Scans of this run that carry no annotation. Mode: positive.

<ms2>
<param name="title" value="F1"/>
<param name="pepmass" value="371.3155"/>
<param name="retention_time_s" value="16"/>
<x>59.061 88.111 111.042 129.051 147.060 166.947 241.174 259.181 268.256 268.965</x>
<intensity>999 67 66 137 40 42 46 69 43 174</intensity>
</ms2>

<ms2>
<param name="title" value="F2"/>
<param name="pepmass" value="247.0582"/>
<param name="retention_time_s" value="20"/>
<x>80.972 98.982 155.006 173.015</x>
<intensity>68 999 46 840</intensity>
</ms2>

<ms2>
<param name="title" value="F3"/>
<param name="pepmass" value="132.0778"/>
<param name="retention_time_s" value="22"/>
<x>69.070 86.095 90.053</x>
<intensity>113 999 172</intensity>
</ms2>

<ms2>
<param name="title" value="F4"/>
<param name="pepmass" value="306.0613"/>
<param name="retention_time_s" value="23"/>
<x>109.918 114.893 165.966 174.039 208.013 224.014 245.951</x>
<intensity>47 43 97 86 999 67 87</intensity>
</ms2>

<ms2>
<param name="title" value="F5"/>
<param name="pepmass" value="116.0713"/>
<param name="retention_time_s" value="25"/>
<x>70.068 116.072</x>
<intensity>999 424</intensity>
</ms2>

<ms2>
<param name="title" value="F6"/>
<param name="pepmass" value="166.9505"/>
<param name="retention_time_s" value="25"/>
<x>78.043 92.062 104.058 109.071 120.081 121.084 126.022 149.021 166.949</x>
<intensity>33 18 80 21 48 378 25 42 999</intensity>
</ms2>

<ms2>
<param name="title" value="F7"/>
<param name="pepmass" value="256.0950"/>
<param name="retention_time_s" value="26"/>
<x>89.062 105.035 111.039 112.893 114.896 127.085 154.976 158.040 163.074 169.165 180.002 181.960 193.125 195.977 197.021 214.069 238.179 239.103 239.129 239.151 239.173 256.095</x>
<intensity>15 14 17 23 25 15 21 13 82 17 75 89 15 31 234 15 14 12 72 74 12 999</intensity>
</ms2>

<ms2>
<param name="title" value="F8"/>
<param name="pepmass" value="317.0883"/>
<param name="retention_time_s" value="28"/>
<x>136.940 218.943 234.917 256.996</x>
<intensity>999 609 214 48</intensity>
</ms2>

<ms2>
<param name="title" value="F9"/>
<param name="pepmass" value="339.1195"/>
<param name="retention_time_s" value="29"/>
<x>59.061 153.032 158.999 166.948 192.021 209.055 222.184 226.124 240.194 240.999 251.104 256.063 257.091 257.107 257.231 264.940 278.954 279.040 281.185 321.213 321.237 339.124</x>
<intensity>21 17 15 22 43 48 58 21 31 18 16 30 17 19 25 21 69 51 14 15 34 999</intensity>
</ms2>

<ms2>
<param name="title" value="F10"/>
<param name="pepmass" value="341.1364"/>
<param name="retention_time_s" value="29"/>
<x>94.933 139.016 160.903 162.019 176.874 203.040 209.058 219.184 220.175 225.051 242.996 251.042 253.087 281.036 281.059 288.198 323.217 323.248 323.285 341.136</x>
<intensity>8 18 9 5 16 7 9 5 24 6 7 6 33 8 6 11 28 10 8 999</intensity>
</ms2>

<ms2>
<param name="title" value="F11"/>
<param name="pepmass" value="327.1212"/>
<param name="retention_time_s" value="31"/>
<x>98.986 135.076 136.937 155.067 174.990 175.002 180.050 180.107 183.096 197.053 207.995 228.093 250.997 251.003 253.089 291.189 295.115 309.195 309.233 310.168 310.239 327.122</x>
<intensity>65 15 13 14 58 14 20 20 23 15 28 12 13 17 15 20 16 26 42 18 69 999</intensity>
</ms2>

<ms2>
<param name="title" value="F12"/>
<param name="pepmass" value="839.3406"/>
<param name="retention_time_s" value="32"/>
<x>425.136 453.167 839.338</x>
<intensity>399 999 156</intensity>
</ms2>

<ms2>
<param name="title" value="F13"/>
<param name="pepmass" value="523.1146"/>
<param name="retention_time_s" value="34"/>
<x>425.134 523.117</x>
<intensity>999 78</intensity>
</ms2>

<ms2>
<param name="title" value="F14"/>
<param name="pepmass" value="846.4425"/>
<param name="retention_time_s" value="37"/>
<x>119.086 281.138 415.211 432.238 846.441</x>
<intensity>111 78 999 520 241</intensity>
</ms2>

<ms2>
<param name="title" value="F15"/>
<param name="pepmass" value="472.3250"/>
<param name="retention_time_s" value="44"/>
<x>88.113 102.091 103.090 121.068 135.079 179.104 197.117 230.249 236.090 265.138 291.231 315.179 329.163 412.218 419.308 437.275 454.149 455.181 455.293 455.308 455.333 472.319</x>
<intensity>15 16 18 13 20 14 35 24 12 45 16 13 135 12 12 30 13 15 22 44 19 999</intensity>
</ms2>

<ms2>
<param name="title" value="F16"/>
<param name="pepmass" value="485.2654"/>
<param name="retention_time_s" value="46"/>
<x>71.062 275.092</x>
<intensity>999 44</intensity>
</ms2>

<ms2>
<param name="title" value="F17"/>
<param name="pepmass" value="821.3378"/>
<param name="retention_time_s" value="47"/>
<x>407.138 453.167 821.343</x>
<intensity>134 999 196</intensity>
</ms2>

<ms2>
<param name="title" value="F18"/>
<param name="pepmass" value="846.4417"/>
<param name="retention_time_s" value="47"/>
<x>119.086 281.137 415.211 432.237 846.439</x>
<intensity>83 59 999 319 179</intensity>
</ms2>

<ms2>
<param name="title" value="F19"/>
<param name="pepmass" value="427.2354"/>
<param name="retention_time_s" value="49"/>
<x>59.063 241.189 369.221 410.317 410.336 427.236</x>
<intensity>205 10 13 13 12 999</intensity>
</ms2>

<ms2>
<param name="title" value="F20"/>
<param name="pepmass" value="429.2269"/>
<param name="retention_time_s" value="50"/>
<x>59.064 83.051 119.086 133.064 133.100 157.005 257.062 279.123 285.135 313.123 314.124 369.184 411.175 411.290 412.226</x>
<intensity>57 49 351 83 201 42 59 49 49 651 74 999 68 51 102</intensity>
</ms2>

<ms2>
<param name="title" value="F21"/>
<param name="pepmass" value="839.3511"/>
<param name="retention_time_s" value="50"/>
<x>425.145 453.168 455.163 839.353</x>
<intensity>598 999 55 364</intensity>
</ms2>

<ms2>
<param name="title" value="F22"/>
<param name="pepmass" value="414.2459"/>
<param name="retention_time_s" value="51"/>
<x>119.086 133.064 135.081 247.130 263.128 313.118 369.180 397.201</x>
<intensity>779 70 157 58 201 42 51 999</intensity>
</ms2>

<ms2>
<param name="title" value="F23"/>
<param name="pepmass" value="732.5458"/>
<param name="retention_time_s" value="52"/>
<x>117.093 175.132 184.072 233.175 304.299 317.109 318.297 415.211 453.167 454.173 455.168 503.294 715.513 732.540</x>
<intensity>13 18 14 18 86 11 22 12 170 258 11 11 59 999</intensity>
</ms2>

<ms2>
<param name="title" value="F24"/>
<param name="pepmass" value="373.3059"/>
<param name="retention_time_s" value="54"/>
<x>59.063 271.939 356.112 373.306</x>
<intensity>424 60 49 999</intensity>
</ms2>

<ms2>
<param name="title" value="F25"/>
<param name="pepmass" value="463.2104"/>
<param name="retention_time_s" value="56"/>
<x>59.062 121.110 184.078 342.025 359.196 365.128 380.188 381.113 381.273 403.166 403.212 421.221 422.177 446.134 446.230 463.213</x>
<intensity>131 7 12 45 12 25 6 72 6 6 21 12 139 24 24 999</intensity>
</ms2>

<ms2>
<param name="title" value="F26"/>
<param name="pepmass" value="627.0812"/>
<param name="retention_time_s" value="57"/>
<x>87.046 123.089 230.256 241.242 279.140 301.136 351.098 352.150 453.162 489.310 525.042 545.162 567.052 567.069 567.120 567.200 585.070 585.116 591.080 627.089</x>
<intensity>37 8 8 21 38 42 88 6 18 10 12 16 25 54 12 16 25 12 8 999</intensity>
</ms2>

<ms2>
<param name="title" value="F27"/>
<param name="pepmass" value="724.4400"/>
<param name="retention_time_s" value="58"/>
<x>310.235 437.196 644.485 664.141 664.242 707.450</x>
<intensity>136 999 159 47 60 115</intensity>
</ms2>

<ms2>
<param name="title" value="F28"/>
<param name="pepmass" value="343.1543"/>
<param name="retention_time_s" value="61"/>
<x>105.033 163.074 263.142 265.143 301.139 302.144 325.167 325.273 326.282 343.153</x>
<intensity>278 999 119 55 88 695 53 46 46 857</intensity>
</ms2>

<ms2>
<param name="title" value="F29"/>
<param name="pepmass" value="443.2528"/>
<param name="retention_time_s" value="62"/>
<x>59.063 74.103 88.113 119.085 147.112 239.160 263.130 264.124 291.134 301.140 309.131 323.155 342.112 345.120 361.159 398.202 425.319 425.375 426.265 426.319 426.343 443.255</x>
<intensity>153 10 9 102 15 9 31 34 12 31 18 10 10 10 29 42 12 17 9 15 15 999</intensity>
</ms2>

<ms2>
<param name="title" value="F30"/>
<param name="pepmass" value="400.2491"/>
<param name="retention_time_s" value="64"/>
<x>88.112 119.087 120.091 133.063 199.075 233.115 300.165 318.107 337.179 364.273 383.191 400.251</x>
<intensity>817 37 37 65 41 95 39 37 40 49 48 999</intensity>
</ms2>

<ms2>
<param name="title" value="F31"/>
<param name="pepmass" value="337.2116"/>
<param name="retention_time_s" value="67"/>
<x>59.063 133.068 159.118 187.118 216.963 279.094 337.214</x>
<intensity>534 44 41 24 29 46 999</intensity>
</ms2>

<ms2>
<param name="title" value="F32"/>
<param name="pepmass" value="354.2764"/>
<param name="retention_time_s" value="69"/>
<x>88.113 102.096 103.077 135.122 151.097 175.146 243.168 271.942 313.204 319.223 319.251 336.283 337.200 337.256 337.291 354.272</x>
<intensity>838 41 83 90 35 61 36 38 41 41 82 63 48 74 309 999</intensity>
</ms2>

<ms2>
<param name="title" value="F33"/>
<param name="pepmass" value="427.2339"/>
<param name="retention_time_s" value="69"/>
<x>59.063 73.066 88.112 119.087 121.065 133.092 240.236 277.222 315.168 315.181 345.189 385.175 410.308 427.238</x>
<intensity>215 9 19 46 11 24 21 17 24 35 19 27 28 999</intensity>
</ms2>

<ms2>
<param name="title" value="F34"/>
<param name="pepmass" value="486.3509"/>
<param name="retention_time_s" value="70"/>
<x>59.065 88.114 133.086 240.162 299.158 329.202 366.159 383.112 399.255 426.052 441.222 469.171 469.196 469.250 469.339 469.363 469.390</x>
<intensity>50 999 53 57 48 117 53 244 240 76 58 40 155 40 60 385 40</intensity>
</ms2>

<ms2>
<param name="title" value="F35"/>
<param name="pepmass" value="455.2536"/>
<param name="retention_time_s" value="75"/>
<x>57.074 59.063 119.086 133.088 158.165 201.186 228.202 228.233 245.210 260.158 274.251 414.272 438.350 455.252</x>
<intensity>21 396 23 32 16 18 26 16 24 34 22 26 157 999</intensity>
</ms2>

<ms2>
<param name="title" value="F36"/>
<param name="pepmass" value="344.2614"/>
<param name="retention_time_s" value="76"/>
<x>88.111 98.984 129.071 153.072 174.992 177.091 191.181 251.000 255.213 291.266 295.225 303.152 309.236 309.271 309.286 327.005 327.078 327.207 327.247 327.276 327.300 344.260</x>
<intensity>31 46 48 28 40 32 47 32 117 59 72 31 33 34 31 157 664 72 76 38 27 999</intensity>
</ms2>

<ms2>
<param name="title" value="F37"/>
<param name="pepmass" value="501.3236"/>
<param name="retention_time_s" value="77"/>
<x>59.063 122.071 126.037 380.260 419.184 438.966</x>
<intensity>313 999 62 834 105 41</intensity>
</ms2>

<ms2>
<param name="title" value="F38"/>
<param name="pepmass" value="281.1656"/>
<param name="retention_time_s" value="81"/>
<x>149.023 150.027 151.027 206.090 207.089 281.164</x>
<intensity>476 631 999 84 176 210</intensity>
</ms2>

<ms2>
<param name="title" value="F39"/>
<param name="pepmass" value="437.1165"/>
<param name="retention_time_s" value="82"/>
<x>134.072 149.102 162.099 163.084 177.098 191.118 193.124 206.142 217.051 235.074 256.968 261.043 303.124 377.128 395.105 437.111</x>
<intensity>25 19 32 32 26 350 18 162 36 25 19 81 22 175 155 999</intensity>
</ms2>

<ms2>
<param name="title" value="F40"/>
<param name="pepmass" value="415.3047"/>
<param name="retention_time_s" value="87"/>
<x>88.113 119.086 121.062 133.063 135.081 271.153 272.154 281.143 295.117 355.109 370.322 397.315 398.199 398.297 415.307</x>
<intensity>32 751 42 44 95 109 125 35 44 44 40 60 82 221 999</intensity>
</ms2>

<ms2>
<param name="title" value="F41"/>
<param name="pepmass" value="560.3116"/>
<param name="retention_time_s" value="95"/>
<x>86.097 133.084 162.959 261.233 443.258 446.967 498.259 501.236 543.380 543.400 560.306</x>
<intensity>8 10 20 8 9 13 9 178 9 42 999</intensity>
</ms2>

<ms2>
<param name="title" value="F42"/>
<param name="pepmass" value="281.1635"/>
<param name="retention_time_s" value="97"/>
<x>121.028 123.035 149.023 150.027 151.028 205.083 206.092 207.091 281.163</x>
<intensity>68 41 451 735 999 54 98 209 271</intensity>
</ms2>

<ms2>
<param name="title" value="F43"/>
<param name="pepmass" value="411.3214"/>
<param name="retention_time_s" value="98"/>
<x>59.062 157.106 293.188 329.166 351.212 353.195 358.191 393.302 411.323</x>
<intensity>362 21 151 234 46 47 16 66 999</intensity>
</ms2>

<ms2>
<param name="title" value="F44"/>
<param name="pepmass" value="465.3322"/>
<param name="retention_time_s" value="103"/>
<x>59.062 220.120 235.148 301.138 315.157 405.151 405.259 465.332</x>
<intensity>220 23 43 22 21 16 13 999</intensity>
</ms2>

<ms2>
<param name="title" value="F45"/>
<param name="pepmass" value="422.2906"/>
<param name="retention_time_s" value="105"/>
<x>57.074 59.063 109.100 113.131 127.112 149.023 229.140 261.145 279.161 339.207 339.965 363.172 369.310 405.262 405.346 422.287</x>
<intensity>41 69 207 51 999 648 69 55 120 58 40 46 49 753 58 779</intensity>
</ms2>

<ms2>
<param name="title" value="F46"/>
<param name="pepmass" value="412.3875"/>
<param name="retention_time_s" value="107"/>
<x>59.063 88.118 169.114 293.183 352.216 377.343 412.393</x>
<intensity>245 21 28 89 21 11 999</intensity>
</ms2>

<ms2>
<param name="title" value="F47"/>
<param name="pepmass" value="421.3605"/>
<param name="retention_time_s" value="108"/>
<x>59.064 143.115 231.013 248.232 256.998 257.020 295.988 313.002 320.120 326.040 326.054 361.145 361.168 368.343 375.321 404.139 404.264 404.293 421.365</x>
<intensity>177 29 56 39 39 30 32 33 22 55 11 47 53 47 48 12 37 37 999</intensity>
</ms2>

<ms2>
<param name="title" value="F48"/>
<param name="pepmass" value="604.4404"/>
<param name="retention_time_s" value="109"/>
<x>57.076 88.112 89.064 104.110 175.098 184.082 302.301 386.167 441.315 455.331 463.329 485.256 542.207 544.240 569.355 586.331 587.404 604.439</x>
<intensity>6 63 29 12 27 11 21 64 59 69 9 107 9 9 19 29 78 999</intensity>
</ms2>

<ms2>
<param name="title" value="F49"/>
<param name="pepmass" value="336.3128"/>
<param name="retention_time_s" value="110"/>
<x>89.060 133.084 151.096 301.284 319.285 336.314</x>
<intensity>221 103 999 61 575 789</intensity>
</ms2>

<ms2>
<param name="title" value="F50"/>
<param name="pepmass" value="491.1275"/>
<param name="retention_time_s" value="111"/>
<x>175.088 183.043 193.109 201.111 203.119 205.102 217.131 219.111 219.181 229.002 230.127 245.129 246.131 260.150 262.158 379.118 435.171 449.099 449.116 450.078 450.097 491.124</x>
<intensity>15 44 15 24 22 18 21 69 20 99 18 81 16 249 21 37 239 25 103 22 42 999</intensity>
</ms2>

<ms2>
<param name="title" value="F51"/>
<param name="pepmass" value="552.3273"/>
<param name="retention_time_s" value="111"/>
<x>88.112 144.053 184.073 235.143 237.162 274.257 465.215 476.224 492.109 492.230 494.241 535.323 552.325</x>
<intensity>250 35 26 32 30 16 21 26 11 16 22 17 999</intensity>
</ms2>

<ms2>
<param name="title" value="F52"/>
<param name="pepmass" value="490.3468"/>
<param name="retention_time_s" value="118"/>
<x>59.062 261.157 313.273 369.257 448.121 455.340</x>
<intensity>999 279 400 51 112 453</intensity>
</ms2>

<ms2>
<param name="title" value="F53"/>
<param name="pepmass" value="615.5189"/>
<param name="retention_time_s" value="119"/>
<x>89.060 133.085 134.088 177.111 178.113 372.228 415.254 416.253 533.334 598.458</x>
<intensity>115 248 69 146 57 46 631 999 71 243</intensity>
</ms2>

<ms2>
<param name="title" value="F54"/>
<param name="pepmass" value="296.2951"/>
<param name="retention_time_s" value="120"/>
<x>149.023 205.085 279.158 296.294</x>
<intensity>999 189 211 46</intensity>
</ms2>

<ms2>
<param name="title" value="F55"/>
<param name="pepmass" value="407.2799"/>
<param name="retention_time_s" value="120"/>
<x>149.023 167.032 279.157</x>
<intensity>999 176 280</intensity>
</ms2>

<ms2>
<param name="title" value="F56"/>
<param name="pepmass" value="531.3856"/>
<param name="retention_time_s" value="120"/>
<x>119.086 122.071 123.074 133.065 397.202 409.296 410.291 529.693 531.378</x>
<intensity>41 101 22 9 11 27 92 8 999</intensity>
</ms2>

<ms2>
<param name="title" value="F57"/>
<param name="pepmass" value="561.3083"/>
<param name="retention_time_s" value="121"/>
<x>59.063 449.165 501.195 517.200 532.307 532.337 561.305</x>
<intensity>79 8 26 36 27 41 999</intensity>
</ms2>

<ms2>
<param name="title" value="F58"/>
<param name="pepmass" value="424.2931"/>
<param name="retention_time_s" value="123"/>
<x>111.122 113.133 133.085 149.023 152.039 167.032 239.147 279.156 323.217 389.269 406.276 407.281 407.323 407.341 424.293</x>
<intensity>42 57 61 999 122 168 212 477 92 278 72 505 125 101 429</intensity>
</ms2>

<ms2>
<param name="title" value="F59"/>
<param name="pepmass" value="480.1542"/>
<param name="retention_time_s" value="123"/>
<x>149.045 167.054 207.033 223.063 266.996 281.051 297.080 308.295 339.285 355.073 371.100 429.088 445.114 445.128 462.300 463.129 480.154</x>
<intensity>85 80 407 768 72 999 472 49 413 313 468 53 93 109 99 485 358</intensity>
</ms2>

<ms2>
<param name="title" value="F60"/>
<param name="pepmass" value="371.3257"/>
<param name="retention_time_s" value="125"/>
<x>59.063 88.038 102.054 129.053 168.984 184.169 200.165 227.173 227.182 241.193 242.179 252.991 281.245 311.187 313.088 330.251 336.324 339.298 339.321 355.069 355.093 371.323</x>
<intensity>302 66 175 80 36 82 225 292 92 58 240 59 47 49 66 85 51 487 66 170 35 999</intensity>
</ms2>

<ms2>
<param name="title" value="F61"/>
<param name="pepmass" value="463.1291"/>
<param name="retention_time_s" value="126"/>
<x>73.046 207.030 223.057 223.070 267.005 281.052 297.081 341.008 355.071 445.118 463.134</x>
<intensity>42 389 146 492 213 999 327 90 454 138 170</intensity>
</ms2>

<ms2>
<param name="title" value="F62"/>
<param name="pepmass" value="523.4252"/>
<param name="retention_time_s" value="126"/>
<x>59.063 102.130 104.106 184.071 185.080 450.151 521.762 523.431</x>
<intensity>75 41 9 88 34 39 21 999</intensity>
</ms2>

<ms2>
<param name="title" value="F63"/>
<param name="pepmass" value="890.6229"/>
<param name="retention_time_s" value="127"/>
<x>360.360</x>
<intensity>999</intensity>
</ms2>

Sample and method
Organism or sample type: Homo sapiens
Sample: material: cultured hepatoma cells; method: positive mode QTOF lipidomics; medium: delipidated serum DMEM; strain: HuH-7 Lok; time: 24 h; treatment: oleic acid 200 uM; genotype: PPP1R3B knockdown (shRNA 2640)
Project: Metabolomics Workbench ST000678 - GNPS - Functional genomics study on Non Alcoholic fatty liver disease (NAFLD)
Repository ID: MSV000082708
